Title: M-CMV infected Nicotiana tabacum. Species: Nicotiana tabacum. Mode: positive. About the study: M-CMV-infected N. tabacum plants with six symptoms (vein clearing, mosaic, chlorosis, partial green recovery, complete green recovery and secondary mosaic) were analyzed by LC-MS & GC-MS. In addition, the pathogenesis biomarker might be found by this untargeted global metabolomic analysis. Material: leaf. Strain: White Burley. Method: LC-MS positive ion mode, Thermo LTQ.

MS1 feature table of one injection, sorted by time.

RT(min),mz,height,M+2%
5.52,553.8,3.8e4,-
5.52,722.9,3.8e4,-
5.52,867.2,3.6e4,-
5.52,596.6,3.4e4,-
5.52,903.7,3.2e4,-
5.52,654.2,2.5e4,-
5.52,859.8,2.3e4,-
5.52,964.0,2.0e4,-
5.52,986.4,1.9e4,-
5.52,900.1,1.6e4,-
5.52,663.9,1.4e4,-
5.53,479.5,6.0e4,-
5.53,306.4,5.6e4,-
5.53,836.9,4.3e4,-
5.53,481.2,4.1e4,-
5.53,900.9,4.1e4,-
5.53,745.9,3.8e4,-
5.53,485.6,3.3e4,-
5.53,849.8,3.1e4,-
5.53,751.1,2.8e4,-
5.53,928.2,2.5e4,-
5.53,650.5,2.4e4,-
5.53,744.9,2.4e4,-
5.53,590.6,2.1e4,-
5.53,924.8,2.0e4,-
5.53,437.8,2.0e4,-
5.53,463.5,1.9e4,-
5.53,724.7,1.9e4,-
5.53,854.8,1.9e4,-
5.53,370.4,1.8e4,-
5.53,786.7,1.5e4,-
5.53,375.6,1.5e4,-
5.53,942.0,1.4e4,-
5.53,546.5,1.4e4,-
5.53,892.2,1.4e4,-
5.53,693.5,1.3e4,-
5.54,422.4,5.1e4,-
5.54,747.6,2.3e4,-
5.54,414.2,2.1e4,-
5.54,615.5,1.9e4,-
